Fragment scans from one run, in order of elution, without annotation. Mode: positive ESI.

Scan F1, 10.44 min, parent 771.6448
mz = { 223.096, 491.409, 492.367, 492.409, 557.459, 768.569, 771.645 };
int = { 0.046, 0.151, 0.048, 0.116, 0.105, 0.050, 1.000 };

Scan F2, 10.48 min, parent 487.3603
mz = { 181.082, 197.080, 485.255, 485.331, 487.361 };
int = { 0.022, 0.026, 0.021, 0.020, 1.000 };

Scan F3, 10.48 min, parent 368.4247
mz = { 181.082, 368.426 };
int = { 0.023, 1.000 };

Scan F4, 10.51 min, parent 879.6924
mz = { 879.557, 879.691 };
int = { 0.014, 1.000 };

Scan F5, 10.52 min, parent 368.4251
mz = { 179.068, 197.077, 209.078, 223.092, 235.126, 237.111, 251.127, 284.299, 293.137, 368.424 };
int = { 0.021, 0.029, 0.018, 0.018, 0.017, 0.040, 0.020, 0.019, 0.017, 1.000 };

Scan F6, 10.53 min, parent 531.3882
mz = { 177.086, 193.084, 297.133, 433.290, 529.372, 531.389 };
int = { 0.020, 0.027, 0.025, 0.024, 0.041, 1.000 };

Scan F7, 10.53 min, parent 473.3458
mz = { 471.328, 473.344 };
int = { 0.070, 1.000 };

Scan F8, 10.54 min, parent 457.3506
mz = { 181.081, 197.075, 223.095, 237.113, 269.137, 325.160, 455.187, 457.350 };
int = { 0.058, 0.038, 0.034, 0.040, 0.041, 0.036, 0.038, 1.000 };

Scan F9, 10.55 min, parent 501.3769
mz = { 237.111, 251.129, 499.261, 499.360, 501.377 };
int = { 0.043, 0.052, 0.039, 0.064, 1.000 };

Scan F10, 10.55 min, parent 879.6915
mz = { 879.479, 879.609, 879.690 };
int = { 0.052, 0.055, 1.000 };

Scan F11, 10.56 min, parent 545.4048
mz = { 263.129, 543.399, 545.402 };
int = { 0.032, 0.036, 1.000 };

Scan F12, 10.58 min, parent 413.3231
mz = { 181.085, 413.324 };
int = { 0.058, 1.000 };

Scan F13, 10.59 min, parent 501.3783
mz = { 181.083, 195.109, 197.079, 237.116, 255.122, 499.265, 499.359, 501.376 };
int = { 0.037, 0.030, 0.043, 0.038, 0.031, 0.030, 0.027, 1.000 };

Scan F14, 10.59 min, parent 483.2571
mz = { 179.065, 181.082, 195.096, 223.093, 235.128, 237.113, 279.122, 295.152, 480.449, 483.262 };
int = { 0.826, 0.653, 0.533, 0.778, 0.904, 1.000, 0.551, 0.593, 0.455, 0.491 };

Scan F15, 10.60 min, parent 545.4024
mz = { 195.101, 487.410, 545.401 };
int = { 0.034, 0.035, 1.000 };

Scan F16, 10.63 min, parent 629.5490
mz = { 193.082, 195.100, 197.084, 239.090, 311.145, 330.161, 345.276, 346.287, 587.499, 627.519, 629.547 };
int = { 0.025, 0.031, 0.024, 0.029, 0.025, 0.023, 0.180, 0.044, 0.043, 0.032, 1.000 };

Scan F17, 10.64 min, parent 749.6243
mz = { 209.086, 295.151, 365.201, 507.397, 535.435, 536.440, 537.441, 746.683, 747.600, 749.628 };
int = { 0.025, 0.025, 0.025, 0.043, 0.249, 0.102, 0.026, 0.025, 0.055, 1.000 };

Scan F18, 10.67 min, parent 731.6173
mz = { 197.083, 221.120, 237.109, 239.122, 251.122, 351.171, 353.196, 425.214, 517.428, 729.534, 729.597, 731.617 };
int = { 0.014, 0.009, 0.011, 0.012, 0.009, 0.011, 0.012, 0.010, 0.011, 0.008, 0.040, 1.000 };

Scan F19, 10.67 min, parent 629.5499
mz = { 193.083, 195.099, 197.077, 251.089, 253.106, 329.162, 345.275, 346.280, 629.548 };
int = { 0.029, 0.059, 0.028, 0.033, 0.042, 0.032, 0.142, 0.056, 1.000 };

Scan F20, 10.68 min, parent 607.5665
mz = { 147.118, 149.132, 155.107, 161.134, 165.125, 175.149, 179.144, 179.177, 181.160, 189.166, 193.079, 207.174, 221.229, 245.226, 246.230, 263.238, 264.240, 605.425 };
int = { 0.133, 0.081, 0.075, 0.081, 0.117, 0.202, 0.061, 0.055, 0.093, 0.055, 0.051, 0.062, 0.117, 0.399, 0.080, 0.406, 0.081, 1.000 };

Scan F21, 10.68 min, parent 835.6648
mz = { 369.187, 833.097, 835.662 };
int = { 0.009, 0.012, 1.000 };

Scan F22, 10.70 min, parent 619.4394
mz = { 181.085, 255.120, 295.117, 295.152, 313.160, 318.242, 338.341, 339.344, 355.369, 356.369, 540.013, 616.568, 619.441 };
int = { 0.024, 0.033, 0.029, 0.024, 0.024, 0.030, 0.249, 0.063, 0.266, 0.053, 0.030, 0.023, 1.000 };

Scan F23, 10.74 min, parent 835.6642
mz = { 235.132, 239.092, 439.229, 832.700, 835.664 };
int = { 0.022, 0.018, 0.018, 0.021, 1.000 };

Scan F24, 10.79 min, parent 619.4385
mz = { 197.083, 300.290, 355.370, 426.308, 455.989, 477.989, 540.006, 617.386, 617.445, 619.443 };
int = { 0.023, 0.029, 0.052, 0.030, 0.043, 0.029, 0.078, 0.030, 0.037, 1.000 };

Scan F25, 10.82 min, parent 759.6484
mz = { 181.082, 193.085, 477.393, 478.388, 545.455, 546.440, 757.367, 757.641, 759.650 };
int = { 0.023, 0.020, 0.217, 0.035, 0.146, 0.020, 0.028, 0.046, 1.000 };

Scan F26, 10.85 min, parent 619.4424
mz = { 179.067, 179.110, 195.099, 197.077, 307.155, 318.246, 323.142, 540.005, 558.016, 617.331, 617.423, 617.547, 619.440 };
int = { 0.026, 0.029, 0.043, 0.027, 0.026, 0.034, 0.033, 0.061, 0.045, 0.026, 0.038, 0.102, 1.000 };

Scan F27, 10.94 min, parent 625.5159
mz = { 181.085, 197.078, 209.080, 223.096, 251.087, 259.166, 267.121, 287.196, 288.201, 383.291, 413.977, 477.996, 540.007, 558.016, 622.031, 623.034, 623.377, 625.515 };
int = { 0.042, 0.036, 0.042, 0.027, 0.033, 0.104, 0.040, 0.760, 0.079, 0.065, 0.026, 0.046, 0.080, 0.028, 0.262, 0.089, 0.047, 1.000 };

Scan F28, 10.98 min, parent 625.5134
mz = { 179.071, 193.083, 195.098, 209.074, 259.162, 287.196, 288.200, 289.199, 311.150, 313.165, 383.290, 540.020, 540.999, 622.027, 623.032, 623.356, 623.412, 625.516 };
int = { 0.031, 0.051, 0.036, 0.041, 0.108, 0.566, 0.057, 0.032, 0.044, 0.033, 0.105, 0.064, 0.034, 0.404, 0.160, 0.033, 0.043, 1.000 };

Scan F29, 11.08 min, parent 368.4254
mz = { 184.889, 229.031, 268.062, 269.062, 270.063, 294.052, 309.088, 311.185, 368.426 };
int = { 0.037, 0.025, 0.135, 0.027, 0.027, 0.034, 0.028, 0.026, 1.000 };

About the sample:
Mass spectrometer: maXis
Run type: standard
Material: synthetic acyl ester mixture with fatty acid C13:0
Method: LC-MS/MS, maXis Q-ToF, positive mode
Project: Synthetic mixtures of acyl esters
